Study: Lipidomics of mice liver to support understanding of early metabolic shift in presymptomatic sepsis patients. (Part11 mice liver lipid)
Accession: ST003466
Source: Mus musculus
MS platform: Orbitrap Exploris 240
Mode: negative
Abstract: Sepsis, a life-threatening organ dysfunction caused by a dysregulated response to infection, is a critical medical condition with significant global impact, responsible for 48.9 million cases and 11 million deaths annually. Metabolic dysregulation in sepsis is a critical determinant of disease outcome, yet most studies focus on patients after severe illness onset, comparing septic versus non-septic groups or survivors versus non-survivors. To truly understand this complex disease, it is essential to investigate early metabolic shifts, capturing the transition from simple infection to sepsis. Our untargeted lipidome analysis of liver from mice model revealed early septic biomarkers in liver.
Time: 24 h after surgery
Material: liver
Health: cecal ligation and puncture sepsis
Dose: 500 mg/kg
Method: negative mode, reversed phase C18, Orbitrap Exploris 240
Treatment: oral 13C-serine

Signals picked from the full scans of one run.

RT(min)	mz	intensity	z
1.48	478.294	4.5e6	1
1.66	683.057	1.3e6	1
1.79	473.074	3.1e6	1
1.91	568.362	6.2e6	1
1.91	206.973	3.7e6	-
1.92	210.950	1.4e6	-
1.97	670.028	4.3e6	1
1.97	659.999	3.0e6	1
1.97	680.057	2.8e6	1
1.97	1160.165	1.2e6	1
1.98	651.103	4.6e7	1
1.98	1141.239	3.3e6	1
1.98	1124.187	2.0e6	1
1.98	1162.162	1.5e6	1
1.99	202.079	5.9e6	1
1.99	571.111	4.5e6	1
1.99	701.086	2.3e6	1
1.99	203.087	1.6e6	-
2.00	239.060	5.4e7	-
2.00	223.028	3.5e7	-
2.00	313.078	2.5e7	1
2.00	480.309	1.5e7	1
2.00	581.140	1.1e7	1
2.00	240.059	7.5e6	1
2.00	241.056	5.3e6	-
2.00	224.027	4.7e6	1
2.00	297.047	3.8e6	-
2.00	225.025	3.2e6	-
2.00	561.131	1.3e6	1
2.03	327.233	4.0e6	1
2.15	595.101	1.2e6	1
2.16	667.533	3.9e6	1
2.16	304.914	1.7e6	-
2.16	371.066	1.7e6	1
2.16	507.121	1.7e6	1
2.17	445.238	4.8e6	1
2.17	223.028	2.4e6	-
2.18	206.973	3.1e6	1
2.19	454.134	1.6e6	1
2.20	567.088	9.6e6	1
2.20	521.083	2.8e6	1
2.21	557.059	1.7e6	1
2.21	635.076	1.6e6	1
2.22	637.050	1.9e6	1
2.24	651.104	1.6e6	1
2.26	671.099	2.2e6	1
2.26	787.066	1.6e6	1
2.32	577.085	3.7e7	1
2.32	585.981	4.2e6	1
2.32	596.010	3.3e6	1
2.32	549.090	1.7e6	1
2.32	589.976	1.3e6	-
2.33	976.149	1.6e6	1
2.34	461.116	2.3e8	1
2.34	507.121	1.3e8	1
2.34	497.093	1.8e7	1
2.34	202.079	7.9e6	1
2.34	923.239	6.0e6	-
2.34	465.111	5.9e6	1
2.34	925.238	5.7e6	1
2.34	924.239	5.7e6	-
2.34	575.109	4.7e6	1
2.34	501.087	1.9e6	1
2.34	203.087	1.9e6	-
2.34	533.117	1.4e6	1
2.34	417.071	1.3e6	1
2.35	811.319	2.5e6	1
2.35	524.112	2.0e6	1
2.38	389.076	2.0e6	-
2.40	671.099	3.2e6	1
2.40	717.105	1.7e6	1
2.41	623.090	4.7e6	1
2.42	651.103	3.8e6	1
2.78	651.104	1.5e6	1
2.80	206.973	2.5e6	-
2.81	210.950	1.3e6	-
2.89	775.105	1.5e6	1
2.90	725.122	3.4e7	1
2.90	202.079	7.0e6	1
2.90	729.119	2.7e6	1
2.90	734.018	2.6e6	-
2.90	736.015	2.5e6	1
2.90	744.047	2.4e6	1
2.90	1273.226	2.3e6	1
2.90	754.076	1.3e6	1
2.91	313.078	1.1e8	1
2.91	655.159	5.1e7	1
2.91	239.060	1.8e7	-
2.91	297.047	9.6e6	-
2.91	223.028	9.0e6	-
2.91	645.130	8.3e6	1
2.91	387.097	8.1e6	1
2.91	1289.277	3.5e6	1
2.91	681.156	2.3e6	1
2.91	298.046	2.3e6	-
2.91	1272.225	1.5e6	-
2.91	224.027	1.4e6	-
2.91	635.150	1.2e6	1
2.92	240.058	2.2e6	1
2.92	649.126	2.0e6	1
2.92	203.087	1.9e6	-
2.92	241.056	1.7e6	-
2.92	299.043	1.4e6	-
2.93	728.121	6.3e6	-
2.93	735.019	1.4e6	-
2.94	746.045	1.5e6	-
3.01	595.101	3.6e6	1
3.11	595.101	1.7e6	1
3.12	223.028	1.9e6	-
3.12	239.060	1.3e6	-
3.14	723.595	5.9e6	1
3.14	473.270	3.2e6	1
3.14	722.598	1.3e6	-
3.16	581.140	5.9e6	1
3.16	671.099	1.4e6	1
3.17	641.107	5.8e6	1
3.17	373.045	1.6e6	1
3.17	482.166	1.2e6	1
3.22	725.123	3.6e6	1
3.22	665.137	2.6e6	1
3.23	647.109	3.0e6	1
3.23	681.096	2.9e6	1
3.24	521.082	9.5e6	1
3.24	581.140	5.6e6	1
3.24	611.133	3.1e6	1
3.24	657.137	1.3e6	1
3.25	445.084	7.1e7	1
3.25	571.111	8.3e6	1
3.25	535.135	7.2e6	1
3.25	202.079	3.0e6	1
3.25	449.079	1.9e6	1
3.25	575.107	1.3e6	1
3.25	607.137	1.2e6	1
3.26	651.103	3.1e7	1
3.26	670.028	5.6e6	1
3.26	659.999	3.2e6	1
3.26	680.057	2.0e6	1
3.26	598.130	1.2e6	1
3.26	663.995	1.2e6	1
3.26	649.130	1.2e6	1
3.31	206.973	2.3e6	1
3.44	725.124	6.6e6	1
3.45	521.083	9.9e6	1
3.45	727.100	9.1e6	1
3.45	611.133	2.8e6	1
3.45	647.108	2.0e6	1
3.45	746.024	1.7e6	1
3.45	674.128	1.3e6	1
3.45	735.996	1.3e6	1
3.57	681.078	1.5e6	1
3.72	719.149	1.2e7	1
3.72	746.167	1.3e6	1
3.74	729.178	1.4e8	1
3.74	313.078	7.7e7	1
3.74	239.060	4.8e7	-
3.74	387.097	3.2e7	1
3.74	223.028	2.1e7	-
3.74	202.079	8.6e6	1
3.74	297.047	7.2e6	-
3.74	240.059	6.2e6	1
3.74	241.056	4.9e6	-
3.74	1438.316	4.2e6	1
3.74	755.174	4.0e6	1
3.74	224.027	2.9e6	1
3.74	865.502	2.4e6	1
3.74	225.025	2.1e6	-
3.74	203.087	1.9e6	-
3.74	298.047	1.4e6	-
3.75	799.141	2.4e7	1
3.75	1437.315	2.5e6	-
3.76	519.103	1.2e7	1
3.76	447.064	3.0e6	1
3.76	357.014	1.3e6	1
3.76	724.145	1.3e6	1
3.78	810.035	2.7e6	1
3.78	818.066	2.4e6	1
3.78	808.037	2.3e6	1
3.78	828.096	1.5e6	1
3.78	669.120	1.3e6	-
3.80	725.121	1.9e6	1
3.87	755.115	2.4e6	1
3.87	595.101	1.6e6	1
3.93	715.126	1.5e6	1
4.02	595.101	1.1e7	1
4.02	721.127	2.0e6	1
4.04	817.502	2.5e6	1
4.04	755.115	1.8e6	1
4.09	206.973	1.9e6	-
4.14	739.156	5.3e6	1
4.15	748.052	1.2e6	1
4.25	799.141	2.2e6	1
4.35	671.099	3.5e6	1
4.37	905.113	3.2e6	1
4.38	831.113	1.8e6	1
4.38	803.104	1.5e6	1
4.39	743.139	1.9e7	1
4.41	769.502	1.3e6	1
4.42	639.127	1.3e6	1
4.44	755.096	1.2e7	1
4.44	727.101	2.7e6	1
4.44	763.992	2.3e6	1
4.44	774.021	1.6e6	1
4.74	239.060	1.3e8	-
4.74	223.028	5.0e7	-
4.74	313.078	2.5e7	1
4.74	873.159	2.0e7	1
4.74	793.168	1.4e7	1
4.74	224.027	6.8e6	1
4.74	202.079	6.3e6	1
4.74	225.025	5.5e6	-
4.74	829.193	3.7e6	1
4.74	297.047	2.8e6	1
4.74	203.087	1.9e6	-
4.75	803.196	1.7e8	1
4.75	240.059	1.7e7	1
4.75	387.097	1.5e7	1
4.75	241.056	1.4e7	-
4.75	857.116	1.2e6	1
4.77	820.186	2.3e6	1
4.78	877.157	2.9e6	-
4.82	884.053	2.4e6	1
4.82	882.055	2.0e6	1
4.82	892.084	1.4e6	1
4.91	789.144	2.2e7	1
4.91	671.099	1.6e7	1
4.91	779.116	1.6e6	1
4.91	877.116	1.3e6	1
4.92	743.139	1.4e7	1
4.92	905.113	6.3e6	1
4.92	916.007	1.5e6	1
4.92	914.009	1.3e6	1
5.14	695.130	7.4e6	1
5.15	667.135	1.3e6	1
5.16	714.054	1.2e6	1
5.27	202.079	3.0e6	1
5.27	824.544	1.6e6	1
5.27	831.112	1.3e6	1
5.28	743.139	7.5e7	1
5.28	859.105	1.3e7	1
5.28	779.115	1.0e7	1
5.28	857.131	7.0e6	1
5.28	806.134	6.9e6	1
5.28	789.144	2.3e6	1
5.31	878.032	9.7e6	1
5.31	888.061	6.3e6	1
5.31	868.003	4.3e6	1
5.33	806.497	1.4e6	1
5.40	813.175	6.6e6	1
5.40	893.155	3.7e6	1
5.42	822.070	1.5e6	1
5.52	857.518	7.6e6	1
5.52	857.132	2.8e6	1
5.53	743.139	1.6e7	1
5.54	859.106	9.4e6	1
5.54	779.115	2.6e6	1
5.54	878.032	2.0e6	1
5.54	806.135	1.8e6	1
5.65	1009.131	2.0e6	1
5.65	1007.148	1.7e6	1
5.66	874.560	8.7e6	1
5.66	893.155	6.1e6	1
5.66	210.950	1.4e6	-
5.66	805.104	1.3e6	1
5.68	883.534	6.2e6	1
5.71	760.492	1.6e6	1
5.73	829.115	2.2e6	1
5.82	893.156	6.8e6	1
5.82	1009.124	4.1e6	1
5.82	803.105	2.5e6	1
5.82	1007.148	1.4e6	1
5.87	769.148	2.4e6	1
5.89	859.534	1.3e6	1
5.95	878.033	2.3e6	1
5.95	870.001	2.1e6	1
5.95	868.003	1.6e6	1
5.96	789.144	1.5e7	1
5.96	743.139	1.4e7	1
5.96	859.105	1.1e7	1
5.96	857.132	6.8e6	1
5.96	779.116	6.0e6	1
5.96	800.544	4.7e6	1
5.96	806.135	2.2e6	1
6.01	256.955	1.4e6	-
6.02	206.973	3.8e6	1
6.05	845.146	2.9e6	1
6.06	786.507	1.1e7	1
6.06	850.560	8.6e6	1
6.06	797.165	5.0e6	1
6.06	746.170	1.3e6	1
6.07	824.544	2.2e6	1
6.07	719.149	1.8e6	1
6.08	611.133	7.7e6	1
6.09	729.178	7.5e7	1
6.09	521.082	1.0e7	1
6.09	593.122	2.7e6	1
6.09	968.100	2.6e6	1
6.09	967.104	2.3e6	-
6.09	966.104	2.3e6	-
6.10	976.133	1.5e6	1
6.11	947.178	2.0e7	1
6.12	202.079	5.9e6	1
6.13	313.078	3.9e7	1
6.13	241.056	8.8e6	-
6.13	387.097	4.0e6	1
6.13	225.025	4.0e6	-
6.13	894.205	3.0e6	-
6.13	203.087	1.6e6	-
6.13	945.204	1.2e6	1
6.14	877.215	1.4e8	1
6.14	239.060	8.7e7	-
6.14	223.028	4.2e7	-
6.14	240.059	1.1e7	1
6.14	224.027	6.0e6	1
6.14	297.047	4.2e6	1
6.15	939.161	1.3e6	-
6.16	867.186	1.1e7	1
6.16	893.155	3.2e6	1
6.16	895.206	2.6e6	1
6.17	903.211	2.4e6	1
6.17	940.161	1.4e6	1
6.21	958.072	1.9e6	1
6.21	956.073	1.8e6	1
6.26	719.149	1.4e7	1
6.26	746.167	3.6e6	1
6.26	818.067	1.3e6	1
6.27	799.143	8.7e6	1
6.28	639.127	1.3e6	-
6.29	729.178	1.6e8	1
6.29	593.122	6.6e7	1
6.29	683.172	2.8e7	-
6.29	684.173	2.0e7	-
6.29	685.171	1.5e7	1
6.29	797.165	1.1e7	1
6.29	521.082	5.4e6	1
6.29	611.133	3.8e6	1
6.29	894.547	2.9e6	-
6.29	755.174	1.2e6	1
6.31	826.560	3.2e7	1
6.31	956.517	1.7e6	1
6.33	895.550	1.8e6	-
6.34	817.157	5.3e6	1
6.34	893.155	3.0e6	1
6.34	727.108	2.4e6	1
6.38	206.973	3.5e6	-
6.38	210.950	1.3e6	-
6.48	771.146	1.3e6	1
6.49	762.507	5.5e6	1
6.50	799.139	2.9e7	1
6.50	755.174	3.0e6	1
6.50	724.144	1.7e6	1
6.50	736.491	1.6e6	-
6.50	849.122	1.3e6	1
6.51	719.149	1.7e7	1
6.51	748.166	3.3e6	1
6.51	773.069	1.7e6	1
6.51	203.087	1.7e6	-
6.51	661.109	1.3e6	-
6.53	818.066	1.2e7	1
6.53	828.095	9.3e6	1
6.53	810.034	4.7e6	1
6.53	808.037	3.9e6	1
6.54	639.127	2.2e7	1
6.54	751.159	1.3e6	1
6.55	593.122	3.5e8	1
6.55	683.172	5.9e7	1
6.55	797.165	8.5e6	1
6.55	746.168	6.5e6	1
6.55	202.079	6.1e6	-
6.55	800.544	5.4e6	1
6.55	521.082	3.5e6	1
6.57	594.185	1.4e6	-
6.63	546.189	3.1e6	1
6.63	591.329	2.6e6	1
6.63	547.322	2.0e6	1
6.63	556.218	1.4e6	-
6.64	206.973	8.5e6	-
6.69	210.950	1.6e6	-
6.69	221.025	1.4e6	-
6.70	256.955	1.3e6	-
6.72	878.215	1.2e6	-
6.73	747.565	4.2e6	1
6.74	939.161	3.3e6	1
6.74	840.531	1.2e6	-
6.75	817.157	5.4e6	1
6.75	727.107	2.8e6	1
6.75	239.060	1.5e6	-
6.76	877.214	1.6e6	-
6.78	850.560	7.8e7	1
6.78	738.507	8.9e6	1
6.79	918.547	3.7e6	1
6.79	980.517	2.1e6	-
6.82	249.978	2.5e6	-
6.82	235.926	1.6e6	-
6.84	893.155	8.9e6	1
6.84	803.105	3.2e6	1
6.98	210.950	1.9e6	-
6.98	256.955	1.7e6	-
6.99	876.575	1.3e7	1
7.00	944.563	1.4e6	1
7.01	834.529	3.5e6	1
